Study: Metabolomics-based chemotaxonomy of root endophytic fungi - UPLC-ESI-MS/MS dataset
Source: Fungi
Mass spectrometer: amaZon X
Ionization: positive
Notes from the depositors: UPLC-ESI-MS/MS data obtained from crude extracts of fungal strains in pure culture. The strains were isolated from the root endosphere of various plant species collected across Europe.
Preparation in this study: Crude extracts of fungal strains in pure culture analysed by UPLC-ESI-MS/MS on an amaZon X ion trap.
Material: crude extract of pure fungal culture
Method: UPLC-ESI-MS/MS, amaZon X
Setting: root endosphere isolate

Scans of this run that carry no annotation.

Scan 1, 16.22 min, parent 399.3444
strong (>30%): 144.147 217.046 271.281 284.238 298.178 299.208 329.166 337.241 340.190 342.094 353.186 355.213 380.351 381.304 387.068
medium (5-30%): 212.241 256.188 257.991 273.197 339.176 352.118 354.209 359.090 371.231 374.697 375.197 377.129 382.305

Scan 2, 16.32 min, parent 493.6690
strong (>30%): 381.234
medium (5-30%): 269.103 382.192
weak (<5%): 383.225

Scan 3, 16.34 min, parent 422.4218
strong (>30%): 134.093 336.245 337.260
medium (5-30%): 148.058 194.002 195.119 196.083 260.199 274.277 296.208 322.263 338.207 350.312 351.307 377.261 378.255 405.219
weak (<5%): 135.140 149.035 238.164 252.139 275.261 288.229 334.252 335.305 363.150 365.315 420.269

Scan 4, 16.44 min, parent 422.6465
strong (>30%): 134.112 336.244 337.258
medium (5-30%): 135.128 148.138 180.024 195.098 238.099 260.239 274.246 296.241 297.211 322.268 338.255 350.256 351.282 377.264 405.187
weak (<5%): 162.045 170.135 182.055 196.149 252.178 288.231 323.355 324.172 329.234 353.274

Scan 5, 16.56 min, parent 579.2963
strong (>30%): 297.115 449.323 467.274 535.361 536.327 561.285 577.352
medium (5-30%): 265.212 295.132 319.205 354.983 355.945 405.187 431.147 439.376 465.323 469.274 517.429 519.318 521.364 523.205 533.332 551.354 559.346 561.584 563.348 575.374 576.240

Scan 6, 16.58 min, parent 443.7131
strong (>30%): 261.085 288.097 315.159 331.193 425.229 427.301
medium (5-30%): 271.216 273.119 286.076 301.173 309.117 313.105 330.194 337.131 360.275 393.679 397.135 403.203 409.392 412.946 414.860 421.331 422.679 423.491 424.136 426.356 428.776 429.021

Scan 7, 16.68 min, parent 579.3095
strong (>30%): 365.219 467.384 535.411 536.373 551.371 560.415 577.368
medium (5-30%): 247.111 261.103 265.291 295.190 324.180 339.134 447.121 449.213 450.201 463.240 470.365 521.510 533.465 546.451 552.385 559.355 561.263 561.484 562.314 568.632 569.871

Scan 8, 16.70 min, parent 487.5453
strong (>30%): 305.144 445.229
medium (5-30%): 244.159 265.184 306.085 315.149 371.268 400.181 429.275 441.235 443.257 444.247 446.253 447.264 467.091 469.264 470.334 471.212 485.334
weak (<5%): 291.142 342.241 401.181 428.836 442.266 468.264 468.658 475.347 479.272

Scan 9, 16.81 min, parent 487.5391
strong (>30%): 305.115 445.257 446.235
medium (5-30%): 163.188 265.274 304.189 306.140 315.104 319.197 371.073 400.370 423.152 426.397 429.264 431.097 441.174 443.262 444.234 447.264 468.389 469.292 471.357 485.528
weak (<5%): 262.960 367.255 380.250 442.209 478.266

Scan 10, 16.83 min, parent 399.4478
strong (>30%): 217.042 284.277 299.156 380.300
medium (5-30%): 119.053 169.022 171.959 195.084 197.052 199.038 215.018 240.178 249.147 270.241 298.230 309.168 315.053 319.165 327.085 342.116 353.215 354.052 356.084 370.182 371.179 379.462 381.297 383.240

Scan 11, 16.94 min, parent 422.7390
strong (>30%): 336.241
medium (5-30%): 134.103 148.099 322.250 323.281 337.244 350.262 351.266
weak (<5%): 162.107 195.108 296.287 338.222 364.237 365.279 377.151

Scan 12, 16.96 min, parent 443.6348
strong (>30%): 261.114 315.163 397.146 403.157 412.929 425.298 427.255
medium (5-30%): 213.130 230.137 253.076 259.064 272.121 275.037 315.662 328.181 331.167 337.269 361.221 368.286 387.156 398.181 399.278 401.297 424.303 424.869 425.022 426.270 429.036

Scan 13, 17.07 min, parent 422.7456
strong (>30%): 336.229 337.270
medium (5-30%): 134.116 148.101 195.110 296.289 322.248 338.283 350.288 351.282 377.275
weak (<5%): 162.130 321.200 323.323 364.262 378.340

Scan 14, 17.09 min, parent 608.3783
strong (>30%): 354.982 425.386 579.373 590.427 591.249 606.353
medium (5-30%): 239.027 267.149 268.900 270.885 307.275 415.013 422.772 428.334 434.117 453.135 463.248 502.303 510.234 537.344 538.643 551.223 559.274 561.345 567.232 571.420 577.268 589.436

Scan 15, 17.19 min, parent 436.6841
strong (>30%): 134.102 336.240 350.245 351.266
medium (5-30%): 135.124 148.134 195.088 310.171 337.240 352.287 364.304
weak (<5%): 162.181 239.065 252.140 296.135 322.244 323.208 338.308 365.213 378.299 380.256 390.840 391.197 392.201 393.750 416.272 418.310 419.128

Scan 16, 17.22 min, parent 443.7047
strong (>30%): 261.094 425.321
medium (5-30%): 191.022 263.199 266.067 270.803 275.057 313.078 315.166 316.027 318.354 329.210 331.227 337.176 338.212 339.060 351.207 357.741 397.336 399.172 403.110 412.852 414.328 416.037 422.272 426.180 427.316 428.934

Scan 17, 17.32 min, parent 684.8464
strong (>30%): 429.019 430.004
medium (5-30%): 268.904 355.044 356.030 359.003 431.067
weak (<5%): 270.934 284.942 325.012 342.979 357.026 359.792 360.162 374.949 375.870 445.022

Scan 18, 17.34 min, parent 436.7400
strong (>30%): 336.268 337.268 350.326 351.267
medium (5-30%): 134.083 148.173 162.144 195.073 239.103 310.242 322.176 352.185 364.279 365.268 391.207
weak (<5%): 133.118 135.108 177.120 266.117 269.160 339.139 366.203 379.257 390.881 392.352 394.714 418.488 421.148

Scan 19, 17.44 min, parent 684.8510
strong (>30%): 429.009
medium (5-30%): 268.924 355.040 358.965 430.045 430.979
weak (<5%): 324.959 356.040 357.057 359.725 359.991 360.892 361.244 366.758

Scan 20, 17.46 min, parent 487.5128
strong (>30%): 305.116 445.243
medium (5-30%): 244.159 309.848 315.135 341.190 375.189 376.210 383.233 411.290 419.866 429.267 441.243 443.486 444.232 444.930 446.225 447.269 463.909 466.084 468.175 469.282 470.382 471.348
weak (<5%): 239.084 428.246 440.304 445.776

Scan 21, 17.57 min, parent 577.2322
strong (>30%): 575.371
medium (5-30%): 265.230 266.156 393.130 519.612 559.193 560.476 561.156 569.122 574.990
weak (<5%): 209.022 239.175 247.185 321.273 339.242 340.223 343.143 352.132 434.334 448.207 516.573 533.229 535.265 543.145 557.267 567.151 567.408 568.209

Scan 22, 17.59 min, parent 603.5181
strong (>30%): 265.229 561.330 599.266
medium (5-30%): 191.179 201.084 247.220 249.151 263.209 319.130 321.273 339.182 340.162 388.462 448.069 471.710 474.710 511.544 516.367 529.617 541.280 543.355 545.258 557.353 559.322 565.501 598.191 600.332 601.313

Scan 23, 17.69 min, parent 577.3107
strong (>30%): 326.186 461.249 561.214 575.338
medium (5-30%): 211.122 241.263 251.045 263.264 265.232 321.194 327.090 393.057 414.178 437.128 440.352 449.305 470.272 515.143 531.319 532.252 537.246 541.630 551.932 553.192 554.184 559.856 569.413 573.867

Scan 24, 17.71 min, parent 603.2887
strong (>30%): 265.185 482.991 571.610
medium (5-30%): 194.082 244.171 247.218 317.224 319.252 320.230 321.309 529.664 535.084 557.336 558.866 561.278 562.572 566.522 569.710 575.391 576.584 577.464 580.422 581.116 582.640 584.698 585.225 599.268 601.124

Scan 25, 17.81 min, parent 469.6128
strong (>30%): 299.260 300.207 328.188 329.199 335.153 337.128 339.162 341.218 385.271 434.298
medium (5-30%): 187.060 301.158 326.160 386.266 399.182 405.185 412.728 413.314 414.286 420.377 421.330 422.318 426.789 433.377 433.789 446.523 448.294 451.313

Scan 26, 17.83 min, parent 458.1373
strong (>30%): 328.250 329.201 449.348
medium (5-30%): 265.260 266.105 271.171 301.165 315.231 328.702 330.225 337.109 359.133 400.289 401.234 407.264 408.234 414.389 415.335 421.309 422.301 428.787 429.330 430.312 432.180 436.275 437.483 449.793 450.439

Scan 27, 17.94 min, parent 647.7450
strong (>30%): 385.212 441.279 591.368
medium (5-30%): 235.112 291.100 329.118 347.136 348.137 386.211 442.271 535.299 592.285
weak (<5%): 189.225 273.136 292.024 330.299 367.167 548.238 593.325 599.275 602.510 603.316 625.281 627.321 627.773 629.093 631.597 632.344

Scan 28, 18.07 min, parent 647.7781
strong (>30%): 385.213 441.288 591.339
medium (5-30%): 235.115 273.077 291.037 329.085 330.147 347.207 367.141 386.244 442.281 459.424 535.263 592.320 628.691 629.294
weak (<5%): 368.049 603.418 604.147 606.581 619.117 623.339 623.752 625.959 627.534 631.302 638.084

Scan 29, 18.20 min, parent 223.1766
strong (>30%): 122.144 165.003 181.041 200.895 204.980
medium (5-30%): 134.928 177.097 178.093 182.990 198.935 201.024 202.875 203.852 205.928 207.095

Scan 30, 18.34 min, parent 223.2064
strong (>30%): 122.024 147.121 181.042 200.887 205.075
medium (5-30%): 177.116 183.081 184.071 204.036 206.932 207.813 219.022 219.990 220.904

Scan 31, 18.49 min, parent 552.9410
strong (>30%): 361.866
medium (5-30%): 362.939 455.173 471.655 472.507 489.706 490.240 490.812 491.297 491.519 492.302 492.691 493.078 493.415 493.885 494.413 494.680 495.098 495.920 496.764 498.241 510.104 522.743 523.473 523.742 532.740 533.218 542.161

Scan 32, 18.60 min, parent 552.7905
strong (>30%): 361.879
medium (5-30%): 326.198 362.830 453.180 455.234 473.385 488.909 490.676 491.301 491.587 491.995 492.673 493.533 494.072 494.682 494.968 495.482 497.846 506.068 506.712 510.941 516.448 521.050 521.833 523.192 523.587 523.920 527.598

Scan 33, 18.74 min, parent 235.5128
strong (>30%): 157.085 159.075 175.077 185.090 189.121 189.996 191.136 203.087 206.987 216.988 219.081
medium (5-30%): 132.954 145.002 147.125 148.966 151.072 167.115 176.145 179.102 193.072 193.876 203.863 204.965 206.162 215.938 217.962 230.053 230.928

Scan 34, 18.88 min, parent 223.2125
strong (>30%): 122.031 165.171 179.066 181.109 197.885 202.921 204.919 205.128 207.014 212.945
medium (5-30%): 161.930 174.981 175.179 177.025 178.076 179.947 183.053 192.977

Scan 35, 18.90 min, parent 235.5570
strong (>30%): 147.067 157.070 159.088 175.083 176.097 185.069 189.065 189.893 191.108 193.094 193.928 202.014 203.064 207.043 216.928 218.988
medium (5-30%): 105.129 117.078 119.044 131.066 144.977 153.115 157.999 179.083 215.873 217.121 217.955 219.795

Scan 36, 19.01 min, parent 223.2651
strong (>30%): 181.067 205.049
medium (5-30%): 118.961 122.033 123.057 147.101 163.116 165.085 183.052 198.865 200.935 203.218 203.963 207.987

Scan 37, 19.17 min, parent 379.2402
strong (>30%): 159.110 171.095 187.132 197.086 239.240 251.095 253.150 295.184 309.261
medium (5-30%): 145.094 157.077 166.991 185.065 199.132 211.125 213.074 245.149 252.034 254.201 267.141 269.219 294.283 297.188 307.251 333.171 334.145 355.694 356.058

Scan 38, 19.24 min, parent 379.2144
strong (>30%): 145.080 157.142 159.090 171.173 211.092 253.154 295.191 309.210
medium (5-30%): 121.113 125.157 133.176 173.095 185.142 199.047 214.244 225.112 227.156 234.116 239.138 240.072 251.155 254.136 271.207 281.158 293.240 296.215 297.242 334.100

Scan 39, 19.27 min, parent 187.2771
strong (>30%): 114.982 141.006 158.911 163.880 167.970
medium (5-30%): 112.975 125.053 128.874 129.960 143.929 145.988 154.805 161.893 165.897 168.977 179.803

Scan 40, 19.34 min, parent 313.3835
strong (>30%): 106.991 109.138 166.147 167.198 239.246 242.053 253.210 257.143 258.061 271.209 284.053 285.104 285.824 291.085 291.280 292.791 293.066 295.741 297.709 302.866 303.122
medium (5-30%): 140.053 221.083 288.989 294.330

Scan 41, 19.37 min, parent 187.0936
strong (>30%): 140.946 143.854
medium (5-30%): 141.118 145.895
